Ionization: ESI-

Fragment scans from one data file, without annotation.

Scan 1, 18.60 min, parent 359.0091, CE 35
314.006 = 11; 313.003 = 100

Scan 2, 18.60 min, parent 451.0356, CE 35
314.006 = 12; 313.003 = 100

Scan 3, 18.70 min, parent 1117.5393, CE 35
1100.521 = 81; 1100.023 = 100; 1099.527 = 49; 1096.025 = 48; 1095.523 = 46; 1087.519 = 59; 1087.019 = 100; 1086.519 = 85; 814.303 = 40; 813.313 = 54

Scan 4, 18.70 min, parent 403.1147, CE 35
367.138 = 6; 346.159 = 13; 345.155 = 100

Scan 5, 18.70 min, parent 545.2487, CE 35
527.062 = 21; 509.964 = 7; 501.087 = 10; 476.976 = 6; 386.238 = 13; 385.234 = 100; 385.033 = 6; 384.997 = 8; 327.968 = 12; 271.025 = 5

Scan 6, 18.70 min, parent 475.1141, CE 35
430.111 = 15; 429.108 = 100

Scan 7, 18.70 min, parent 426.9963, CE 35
383.019 = 5; 381.994 = 14; 380.990 = 100; 359.911 = 4; 359.871 = 43; 359.008 = 8; 358.956 = 8; 357.955 = 5; 333.008 = 6; 291.884 = 5

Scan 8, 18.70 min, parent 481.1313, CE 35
414.146 = 15; 413.143 = 100; 367.138 = 4; 345.156 = 9; 305.101 = 13

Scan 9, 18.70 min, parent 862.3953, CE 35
845.386 = 26; 844.383 = 100; 828.360 = 5; 827.357 = 14

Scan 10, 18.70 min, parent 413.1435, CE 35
367.138 = 20; 346.159 = 15; 345.155 = 100

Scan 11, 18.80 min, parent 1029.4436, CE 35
1012.925 = 20; 1012.427 = 62; 1011.928 = 100; 1011.431 = 64; 1003.420 = 12; 1002.922 = 13; 988.937 = 11; 988.436 = 9; 979.931 = 8; 925.426 = 10

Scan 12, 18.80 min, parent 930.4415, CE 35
922.437 = 16; 921.935 = 70; 921.433 = 100; 864.404 = 14; 863.903 = 12; 774.303 = 10; 773.300 = 21; 758.420 = 8; 658.237 = 8; 614.247 = 9

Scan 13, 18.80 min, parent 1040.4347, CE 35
1023.917 = 23; 1023.419 = 67; 1022.920 = 100; 1022.421 = 65; 1000.426 = 12; 999.928 = 17; 999.427 = 15; 974.414 = 8; 925.427 = 10; 827.426 = 8

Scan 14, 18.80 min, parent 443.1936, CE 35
396.955 = 8; 386.238 = 16; 385.234 = 100; 375.190 = 13

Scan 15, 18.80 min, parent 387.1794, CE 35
320.194 = 17; 319.191 = 100

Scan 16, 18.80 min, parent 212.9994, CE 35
203.034 = 6; 186.966 = 49; 185.024 = 29; 184.048 = 21; 169.123 = 12; 169.029 = 36; 168.989 = 9; 166.993 = 100; 141.034 = 9; 125.873 = 7

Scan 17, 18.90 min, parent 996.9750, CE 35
979.964 = 36; 979.463 = 91; 978.962 = 100; 970.457 = 9; 966.456 = 13; 965.955 = 14; 959.958 = 10; 959.457 = 11; 957.452 = 11; 956.949 = 10

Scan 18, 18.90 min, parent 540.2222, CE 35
481.148 = 34; 427.193 = 11; 426.190 = 100; 394.164 = 30; 338.101 = 5; 258.171 = 5; 201.113 = 4

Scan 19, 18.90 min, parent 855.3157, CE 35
838.307 = 29; 837.305 = 100; 821.282 = 6; 820.279 = 13

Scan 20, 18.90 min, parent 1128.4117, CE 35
1111.405 = 14; 1110.400 = 43; 1093.387 = 5; 1092.389 = 35; 979.349 = 40; 978.347 = 100; 960.338 = 4

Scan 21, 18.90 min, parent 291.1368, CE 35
283.131 = 8; 282.131 = 100; 269.141 = 35; 247.894 = 14; 225.092 = 10; 156.077 = 5

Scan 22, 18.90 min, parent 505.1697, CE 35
346.159 = 12; 345.156 = 100

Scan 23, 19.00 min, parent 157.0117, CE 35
89.024 = 100

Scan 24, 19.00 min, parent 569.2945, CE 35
552.286 = 22; 551.283 = 100; 468.246 = 7

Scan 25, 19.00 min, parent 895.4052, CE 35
886.899 = 29; 886.397 = 55; 880.315 = 41; 879.312 = 100; 877.894 = 16; 877.393 = 17; 750.822 = 15; 741.817 = 14; 605.324 = 16; 604.321 = 57

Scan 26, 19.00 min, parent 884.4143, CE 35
876.409 = 14; 875.909 = 63; 875.407 = 100; 867.403 = 15; 866.903 = 35; 866.402 = 45; 858.332 = 13; 857.330 = 33; 731.327 = 22; 730.826 = 30

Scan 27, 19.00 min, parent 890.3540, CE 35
873.344 = 20; 872.342 = 100; 860.342 = 6; 854.331 = 17; 842.331 = 5; 514.190 = 8

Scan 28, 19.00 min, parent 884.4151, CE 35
867.403 = 14; 866.903 = 38; 866.404 = 42; 858.334 = 36; 857.333 = 100; 739.832 = 12; 731.328 = 42; 730.828 = 58; 672.832 = 17; 604.322 = 39

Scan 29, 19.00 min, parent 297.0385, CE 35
166.925 = 6; 138.028 = 4; 137.025 = 100

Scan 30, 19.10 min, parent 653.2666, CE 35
645.263 = 9; 644.761 = 52; 644.260 = 100; 636.749 = 11; 636.250 = 35; 635.749 = 66; 635.255 = 39; 627.243 = 10; 626.743 = 15

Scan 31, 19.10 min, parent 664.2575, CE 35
656.252 = 7; 655.752 = 40; 655.251 = 100; 647.740 = 10; 647.241 = 38; 646.741 = 64; 646.246 = 39; 638.734 = 5; 638.234 = 14; 637.733 = 21

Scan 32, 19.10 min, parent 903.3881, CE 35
895.279 = 21; 894.487 = 37; 894.381 = 23; 893.484 = 100; 877.268 = 9; 799.265 = 31; 798.262 = 86; 759.306 = 16; 758.805 = 24; 604.321 = 17

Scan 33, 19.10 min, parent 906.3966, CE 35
897.388 = 14; 896.892 = 11; 896.391 = 17; 894.486 = 39; 893.484 = 100; 805.281 = 24; 804.278 = 76; 762.314 = 13; 761.813 = 19; 604.320 = 15

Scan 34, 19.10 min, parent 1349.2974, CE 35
1303.957 = 64; 1303.624 = 78; 1303.290 = 63; 1298.288 = 50; 1297.954 = 78; 1297.620 = 100; 1297.286 = 81; 1291.617 = 47; 1286.961 = 61; 1286.627 = 56

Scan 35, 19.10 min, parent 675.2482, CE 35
666.743 = 43; 666.241 = 100; 658.732 = 11; 658.231 = 31; 657.729 = 58; 657.236 = 18; 651.237 = 8; 649.225 = 13; 648.724 = 18; 642.728 = 8

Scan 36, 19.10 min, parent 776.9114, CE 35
755.899 = 27; 755.398 = 73; 754.896 = 100; 726.887 = 8; 726.386 = 13

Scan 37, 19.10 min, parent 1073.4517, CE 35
1056.938 = 18; 1056.439 = 62; 1055.938 = 100; 1055.438 = 85; 1047.431 = 15; 1046.932 = 20; 1046.432 = 10; 1021.429 = 10; 1020.929 = 9; 1012.423 = 9

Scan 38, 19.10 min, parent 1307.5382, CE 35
1290.528 = 38; 1289.527 = 100; 1273.504 = 14; 1272.510 = 55; 1271.517 = 66; 1255.493 = 11; 1254.495 = 26; 1253.508 = 6; 827.358 = 7

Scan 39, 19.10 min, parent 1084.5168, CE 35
1067.495 = 32; 1066.505 = 51; 1049.481 = 11; 969.489 = 11; 839.378 = 6; 824.379 = 8; 742.381 = 21; 741.378 = 100; 723.367 = 11; 711.366 = 5

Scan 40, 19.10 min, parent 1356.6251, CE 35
1311.284 = 74; 1310.950 = 97; 1310.617 = 80; 1305.615 = 49; 1305.280 = 83; 1304.946 = 100; 1304.612 = 93; 1299.956 = 52; 1294.288 = 66; 1293.954 = 66

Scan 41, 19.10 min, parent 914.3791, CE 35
904.867 = 17; 904.367 = 21; 899.874 = 20; 899.370 = 24; 894.486 = 30; 893.483 = 84; 863.472 = 14; 821.246 = 28; 820.244 = 100; 769.795 = 21

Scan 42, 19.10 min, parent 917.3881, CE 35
907.882 = 19; 907.382 = 26; 902.880 = 14; 902.380 = 18; 901.294 = 23; 894.486 = 35; 893.483 = 100; 827.263 = 28; 826.260 = 99; 772.803 = 21

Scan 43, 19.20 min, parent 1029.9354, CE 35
1013.418 = 16; 1012.920 = 57; 1012.422 = 100; 1011.924 = 80; 1004.414 = 11; 1003.916 = 32; 1003.417 = 45; 1002.919 = 28; 980.424 = 7; 926.411 = 7

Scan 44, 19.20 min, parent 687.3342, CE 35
666.322 = 19; 665.821 = 59; 665.319 = 100; 657.315 = 7; 656.815 = 16; 656.314 = 25; 629.819 = 7; 608.809 = 4; 608.308 = 11; 607.806 = 15

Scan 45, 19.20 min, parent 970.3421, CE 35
953.333 = 23; 952.331 = 86; 935.320 = 14; 934.320 = 49; 821.281 = 36; 820.278 = 100; 740.289 = 4

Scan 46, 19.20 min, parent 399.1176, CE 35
354.116 = 16; 353.112 = 100

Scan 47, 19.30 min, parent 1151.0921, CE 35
1137.087 = 44; 1136.586 = 90; 1136.085 = 78; 1127.576 = 48; 1099.070 = 40; 1057.533 = 62; 1057.032 = 58; 993.513 = 44; 993.012 = 100; 992.510 = 96

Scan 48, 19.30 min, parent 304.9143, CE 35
276.919 = 5; 174.956 = 100; 146.961 = 7

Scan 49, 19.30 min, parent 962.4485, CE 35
945.435 = 11; 944.435 = 49; 797.368 = 15; 775.334 = 17; 774.330 = 87; 756.321 = 16; 646.292 = 16; 645.288 = 100; 627.278 = 20; 516.246 = 60

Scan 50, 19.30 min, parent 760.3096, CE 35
751.803 = 50; 751.302 = 100; 736.297 = 14; 719.303 = 14; 678.769 = 20; 678.268 = 29; 663.764 = 21; 663.263 = 29; 648.759 = 15; 648.257 = 20

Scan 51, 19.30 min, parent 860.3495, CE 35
851.843 = 23; 851.342 = 63; 843.338 = 26; 842.838 = 71; 842.337 = 100; 828.850 = 24; 828.348 = 35; 819.844 = 47; 819.343 = 61; 751.302 = 24

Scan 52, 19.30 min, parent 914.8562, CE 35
900.350 = 48; 899.849 = 65; 896.844 = 42; 891.345 = 77; 890.844 = 98; 883.356 = 76; 882.855 = 100; 874.351 = 43; 873.850 = 55; 454.155 = 64

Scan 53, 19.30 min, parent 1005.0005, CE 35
996.996 = 25; 996.494 = 48; 995.993 = 46; 922.373 = 12; 921.371 = 52; 920.368 = 100; 761.474 = 9; 760.472 = 22; 646.393 = 6

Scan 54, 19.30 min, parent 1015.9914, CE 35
944.355 = 11; 943.352 = 48; 942.349 = 100; 921.370 = 15; 920.368 = 29; 760.472 = 6

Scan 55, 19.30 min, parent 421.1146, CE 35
378.127 = 16; 377.124 = 100; 201.092 = 9; 175.025 = 8

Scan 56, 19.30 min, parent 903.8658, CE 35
880.355 = 19; 879.854 = 22; 872.865 = 26; 872.366 = 81; 871.867 = 100; 863.862 = 15; 863.362 = 49; 862.862 = 60; 432.174 = 28; 414.164 = 15

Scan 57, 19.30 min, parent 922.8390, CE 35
908.833 = 22; 908.333 = 72; 907.831 = 100; 898.827 = 22; 891.339 = 37; 890.838 = 54; 876.334 = 18; 875.832 = 25; 470.120 = 31; 440.110 = 18

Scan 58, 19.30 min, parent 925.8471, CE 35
916.343 = 25; 915.841 = 39; 911.841 = 27; 911.341 = 77; 910.839 = 100; 901.834 = 20; 894.347 = 32; 893.845 = 45; 878.840 = 22; 454.155 = 69

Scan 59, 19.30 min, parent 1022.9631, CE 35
958.315 = 4; 944.354 = 10; 943.352 = 46; 942.350 = 100; 921.370 = 17; 920.368 = 40; 774.413 = 7

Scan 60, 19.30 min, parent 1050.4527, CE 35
1033.437 = 32; 1032.937 = 42; 1029.439 = 38; 1028.938 = 81; 1028.437 = 77; 1026.940 = 34; 1026.441 = 30; 1020.433 = 55; 1019.933 = 100; 1019.432 = 84
